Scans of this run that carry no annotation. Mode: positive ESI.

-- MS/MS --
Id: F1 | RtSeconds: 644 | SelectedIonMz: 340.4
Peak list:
69.8;63
130.1;55
156.1;70
259.0;66
272.9;59
337.1;76
338.3;136
340.2;72
340.3;66
340.4;1000

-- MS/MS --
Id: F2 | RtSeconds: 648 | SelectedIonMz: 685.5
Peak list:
159.0;44
227.0;141
267.5;23
270.7;22
294.9;31
362.9;28
406.9;23
522.6;28
568.5;24
685.4;1000

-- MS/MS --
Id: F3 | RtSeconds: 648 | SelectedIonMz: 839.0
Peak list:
103.6;114
159.0;395
227.0;1000
362.9;286
430.9;330
498.9;157
566.9;633
634.9;203
702.9;491
838.6;122

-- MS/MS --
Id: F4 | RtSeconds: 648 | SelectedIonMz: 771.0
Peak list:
159.0;315
170.7;86
226.9;1000
294.9;116
362.9;183
430.9;435
431.9;90
498.9;378
566.9;268
634.9;253

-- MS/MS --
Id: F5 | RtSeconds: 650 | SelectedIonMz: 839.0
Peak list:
159.0;216
226.9;1000
228.0;134
362.9;465
430.9;493
498.9;141
566.9;386
634.9;513
702.9;368
770.9;253

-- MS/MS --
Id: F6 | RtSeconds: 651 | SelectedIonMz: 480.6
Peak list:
242.3;43
254.1;43
345.9;46
392.8;56
395.2;42
413.5;46
417.2;43
441.3;136
442.3;120
480.5;1000

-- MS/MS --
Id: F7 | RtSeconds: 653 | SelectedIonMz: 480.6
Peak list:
163.8;64
184.9;45
226.1;43
256.3;43
259.6;54
264.9;42
370.5;41
441.3;153
442.3;106
480.5;1000

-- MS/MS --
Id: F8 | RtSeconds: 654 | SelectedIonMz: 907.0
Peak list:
226.9;1000
229.0;174
362.9;321
430.9;151
494.6;344
495.6;111
498.9;141
606.9;106
702.9;135
770.8;226

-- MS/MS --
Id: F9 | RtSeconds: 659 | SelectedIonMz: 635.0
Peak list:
159.0;720
208.8;118
226.7;100
226.9;1000
331.3;115
362.9;596
430.9;500
431.9;180
498.9;218
633.4;239

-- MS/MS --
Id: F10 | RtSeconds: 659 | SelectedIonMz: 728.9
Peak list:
227.0;113
252.9;70
320.9;60
430.9;70
495.6;46
592.8;65
685.4;1000
686.4;423
687.4;60
702.9;46

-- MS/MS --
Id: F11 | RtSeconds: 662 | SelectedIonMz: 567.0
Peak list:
81.5;86
159.0;414
226.9;1000
284.3;94
290.0;89
294.9;327
362.9;615
430.9;416
453.3;98
564.6;135

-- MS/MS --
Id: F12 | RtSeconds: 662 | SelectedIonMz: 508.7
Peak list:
184.9;55
226.9;109
256.3;85
302.2;50
305.2;52
348.3;51
371.2;48
441.3;109
476.2;50
508.6;1000

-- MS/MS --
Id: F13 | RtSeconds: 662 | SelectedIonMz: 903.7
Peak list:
159.0;332
226.9;1000
362.9;283
430.9;241
566.9;315
625.3;203
635.9;168
770.9;260
901.5;164
903.6;252

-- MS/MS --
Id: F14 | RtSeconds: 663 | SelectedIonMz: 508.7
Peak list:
159.0;59
185.2;49
256.3;134
294.9;66
439.2;49
441.3;117
453.8;52
502.3;53
508.6;1000
508.7;53

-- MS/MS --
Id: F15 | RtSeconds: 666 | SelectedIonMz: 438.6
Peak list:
114.1;11
159.0;9
202.1;10
214.3;14
226.9;13
371.2;37
389.2;11
436.2;10
438.4;12
438.5;1000

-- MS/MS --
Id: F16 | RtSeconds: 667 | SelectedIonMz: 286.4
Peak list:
98.2;36
139.1;43
187.1;44
190.1;36
258.0;39
268.3;41
284.3;169
284.3;46
286.1;45
286.3;1000

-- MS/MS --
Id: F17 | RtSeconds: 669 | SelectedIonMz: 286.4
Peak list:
113.1;39
195.1;39
233.9;37
243.1;34
273.2;34
283.8;34
284.3;349
284.3;89
286.0;36
286.3;1000

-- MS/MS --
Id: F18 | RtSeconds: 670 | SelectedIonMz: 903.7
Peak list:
226.9;1000
294.9;214
362.9;304
430.9;193
498.9;287
625.3;205
634.9;300
702.9;261
901.6;189
903.6;263

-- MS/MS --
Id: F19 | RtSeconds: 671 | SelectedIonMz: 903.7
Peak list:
159.0;129
226.9;1000
362.9;199
430.9;390
498.9;123
634.9;315
702.9;181
770.9;152
899.7;100
903.6;206

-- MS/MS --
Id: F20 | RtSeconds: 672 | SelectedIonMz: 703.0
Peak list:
159.0;375
226.9;1000
294.9;125
362.9;340
363.9;94
430.9;680
431.9;118
498.9;178
566.9;141
670.0;83

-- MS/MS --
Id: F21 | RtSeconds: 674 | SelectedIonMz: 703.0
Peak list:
159.0;286
160.0;120
226.9;877
228.0;136
294.9;135
362.9;268
430.9;1000
431.9;127
498.9;197
566.9;156

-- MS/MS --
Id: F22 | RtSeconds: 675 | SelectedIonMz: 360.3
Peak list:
91.0;82
118.4;48
122.8;57
159.0;754
187.9;51
227.0;1000
228.0;61
260.1;57
358.2;50
360.2;584

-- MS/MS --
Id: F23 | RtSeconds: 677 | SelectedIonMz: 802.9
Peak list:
50.1;103
159.0;263
226.9;1000
294.9;232
326.2;111
362.9;245
430.9;156
498.9;348
566.9;165
798.5;115

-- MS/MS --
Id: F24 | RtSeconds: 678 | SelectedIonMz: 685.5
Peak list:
159.0;19
226.9;93
242.9;19
264.2;19
362.9;38
430.9;32
498.9;31
668.3;19
683.4;22
685.4;1000

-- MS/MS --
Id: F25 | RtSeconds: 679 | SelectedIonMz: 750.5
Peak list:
159.0;46
430.9;53
693.3;84
695.3;39
709.4;1000
710.4;603
711.4;411
712.4;252
713.4;65
750.4;39

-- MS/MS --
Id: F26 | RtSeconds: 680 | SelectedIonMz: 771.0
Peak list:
139.4;95
159.0;266
212.9;112
226.9;1000
362.9;397
430.9;378
498.9;478
566.9;348
634.9;199
702.9;108

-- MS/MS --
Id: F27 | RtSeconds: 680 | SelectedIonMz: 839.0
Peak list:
159.0;443
226.9;1000
294.9;118
362.9;169
400.5;98
430.9;255
498.9;116
566.9;239
634.9;170
702.9;227

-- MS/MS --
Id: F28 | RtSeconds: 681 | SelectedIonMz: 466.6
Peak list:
159.0;37
226.9;65
362.9;24
382.9;12
387.0;12
430.9;13
464.5;23
466.3;20
466.5;1000
466.8;21

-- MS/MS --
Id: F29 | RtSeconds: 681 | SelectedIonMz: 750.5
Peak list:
226.9;91
693.3;47
709.4;1000
710.4;428
711.4;568
712.4;191
713.4;33
747.8;34
750.4;32
750.5;35

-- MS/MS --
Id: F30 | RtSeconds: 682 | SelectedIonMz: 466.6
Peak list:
159.0;28
171.9;26
226.9;33
242.3;53
383.5;26
385.2;29
431.2;31
434.4;28
464.5;38
466.5;1000

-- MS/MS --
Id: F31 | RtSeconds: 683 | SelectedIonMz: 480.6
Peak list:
52.3;59
181.1;54
201.0;59
228.3;53
257.3;52
315.3;64
349.2;51
441.3;60
478.5;68
480.5;1000

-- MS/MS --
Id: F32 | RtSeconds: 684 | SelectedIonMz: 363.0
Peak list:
64.0;89
67.6;98
138.0;80
159.0;854
226.9;1000
229.0;87
275.1;89
360.2;231
361.2;89
361.2;246

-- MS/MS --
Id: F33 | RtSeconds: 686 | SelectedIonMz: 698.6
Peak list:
159.0;554
226.9;1000
228.0;171
362.9;217
430.9;804
431.9;157
498.9;224
566.9;215
698.5;427
699.0;222

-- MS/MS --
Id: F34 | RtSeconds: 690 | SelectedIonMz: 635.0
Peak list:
159.0;345
226.9;784
294.9;87
362.9;1000
430.0;83
430.9;765
431.9;110
566.9;87
592.5;83
633.4;123

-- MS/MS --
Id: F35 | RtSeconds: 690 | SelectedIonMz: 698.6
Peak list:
161.0;131
226.9;1000
362.9;248
430.9;356
431.9;121
498.9;142
566.9;206
634.9;160
696.6;149
699.0;294

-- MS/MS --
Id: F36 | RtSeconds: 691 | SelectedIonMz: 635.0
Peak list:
159.0;634
226.9;1000
228.0;130
294.9;157
362.9;851
430.9;518
432.9;173
498.9;305
567.9;146
633.4;207

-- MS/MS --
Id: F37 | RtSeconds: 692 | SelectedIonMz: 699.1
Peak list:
159.0;276
227.0;1000
345.2;199
362.9;300
430.9;896
498.9;175
566.9;439
634.9;197
699.0;357
699.5;155

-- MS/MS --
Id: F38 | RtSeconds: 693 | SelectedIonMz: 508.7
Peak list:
45.7;53
226.9;39
271.3;65
272.1;42
284.3;74
322.2;44
455.1;44
462.3;43
476.3;45
508.6;1000

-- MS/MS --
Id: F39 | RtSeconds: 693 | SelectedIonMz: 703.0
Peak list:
159.0;503
226.9;1000
289.1;257
305.1;130
345.2;200
361.1;138
362.9;245
430.9;531
498.9;197
700.0;193

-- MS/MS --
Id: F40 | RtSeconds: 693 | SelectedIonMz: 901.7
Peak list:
159.0;256
226.9;1000
294.9;134
362.9;438
498.9;182
521.2;151
566.9;128
702.9;273
899.7;180
901.5;254

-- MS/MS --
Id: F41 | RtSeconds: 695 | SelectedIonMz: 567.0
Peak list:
91.0;145
159.0;780
160.0;118
226.9;1000
250.0;120
294.9;302
362.9;961
430.9;623
498.9;202
564.6;131

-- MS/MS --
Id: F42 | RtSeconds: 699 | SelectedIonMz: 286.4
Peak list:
73.2;87
75.9;81
128.9;82
131.4;78
216.9;163
244.1;85
268.3;102
269.0;88
284.3;208
286.3;1000

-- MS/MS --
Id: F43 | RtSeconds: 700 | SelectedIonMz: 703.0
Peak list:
159.0;198
227.0;457
345.2;109
362.9;360
430.9;1000
498.9;241
566.9;179
634.9;88
699.0;137
699.5;157

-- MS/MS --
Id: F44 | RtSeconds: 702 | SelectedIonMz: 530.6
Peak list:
159.0;28
227.0;333
228.0;28
294.9;39
362.9;36
430.9;51
528.6;43
530.3;25
530.4;37
530.5;1000

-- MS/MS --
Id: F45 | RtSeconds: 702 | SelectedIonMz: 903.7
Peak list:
159.0;313
226.9;1000
294.9;245
362.9;560
430.9;311
634.9;228
702.9;230
770.9;238
901.5;362
903.6;343

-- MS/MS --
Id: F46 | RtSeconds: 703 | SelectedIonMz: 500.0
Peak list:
149.3;59
159.0;221
184.9;105
194.8;54
226.1;64
226.9;1000
229.0;125
362.9;197
496.6;87
497.6;137

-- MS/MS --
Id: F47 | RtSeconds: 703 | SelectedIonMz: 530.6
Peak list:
99.0;45
141.0;44
227.0;172
245.0;46
257.0;49
272.1;49
362.9;50
443.3;52
528.5;76
530.5;1000

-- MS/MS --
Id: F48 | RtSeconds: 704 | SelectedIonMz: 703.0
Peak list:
159.0;453
226.9;991
229.0;139
289.1;155
362.9;129
430.9;1000
431.9;178
498.9;245
566.9;132
699.5;126

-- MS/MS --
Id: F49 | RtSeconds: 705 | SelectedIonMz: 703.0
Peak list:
159.0;246
226.9;1000
345.2;130
362.9;318
430.9;613
431.9;116
498.9;224
566.9;224
699.0;210
699.5;208

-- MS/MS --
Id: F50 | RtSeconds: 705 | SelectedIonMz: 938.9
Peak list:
159.0;197
198.1;142
226.9;1000
362.9;222
430.9;256
498.9;178
537.2;269
538.2;157
634.9;345
938.6;169

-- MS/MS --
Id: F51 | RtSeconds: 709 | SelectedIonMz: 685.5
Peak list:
159.0;29
227.0;117
363.1;35
431.1;51
435.0;20
448.1;31
548.5;25
643.6;23
683.9;28
685.7;1000

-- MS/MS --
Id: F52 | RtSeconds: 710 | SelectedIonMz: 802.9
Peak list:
80.3;129
146.2;173
159.0;337
227.0;1000
228.0;202
239.2;142
363.1;253
431.1;344
499.1;244
567.1;231

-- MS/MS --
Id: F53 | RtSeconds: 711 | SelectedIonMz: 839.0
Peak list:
159.0;219
227.0;1000
363.0;271
431.0;596
499.0;207
567.0;679
635.0;443
703.0;569
771.0;272
838.8;99

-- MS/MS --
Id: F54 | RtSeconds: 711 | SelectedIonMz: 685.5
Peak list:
71.6;70
159.0;81
227.0;100
339.4;75
340.7;92
431.0;89
609.9;70
683.8;76
685.6;1000
685.7;89

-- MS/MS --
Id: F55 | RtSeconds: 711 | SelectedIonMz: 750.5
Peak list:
227.0;157
653.5;48
693.5;114
694.5;49
709.5;1000
710.6;484
711.5;526
712.6;297
713.6;60
748.0;76

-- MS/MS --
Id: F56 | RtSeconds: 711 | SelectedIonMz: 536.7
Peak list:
96.9;82
227.0;181
284.4;85
336.9;78
363.9;73
453.9;79
496.6;76
521.7;78
533.7;81
536.7;1000

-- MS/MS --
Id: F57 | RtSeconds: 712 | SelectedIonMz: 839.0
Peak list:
226.9;1000
228.0;108
242.9;105
362.9;259
430.9;424
498.9;206
566.9;603
634.9;228
702.9;736
770.8;157

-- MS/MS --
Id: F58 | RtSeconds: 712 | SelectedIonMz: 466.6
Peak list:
161.0;65
226.9;73
242.3;101
260.9;68
362.9;77
395.2;73
430.9;53
431.9;52
464.9;66
466.5;1000

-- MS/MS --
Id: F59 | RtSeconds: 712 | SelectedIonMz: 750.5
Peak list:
226.9;265
430.9;91
653.3;147
695.3;81
709.4;1000
710.4;708
711.4;587
712.4;468
713.4;124
747.9;98

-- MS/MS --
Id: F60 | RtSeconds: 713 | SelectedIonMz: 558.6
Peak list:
206.5;113
227.0;210
279.5;119
294.9;113
297.8;108
352.9;161
370.6;117
516.5;132
555.3;200
558.6;1000

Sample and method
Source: Cyanobacteria
Acquired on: maXis
Preparation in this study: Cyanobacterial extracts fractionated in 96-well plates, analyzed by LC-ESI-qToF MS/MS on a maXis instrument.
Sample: method: LC-ESI-qToF MS/MS, maXis
Dataset: Cyanobacteria
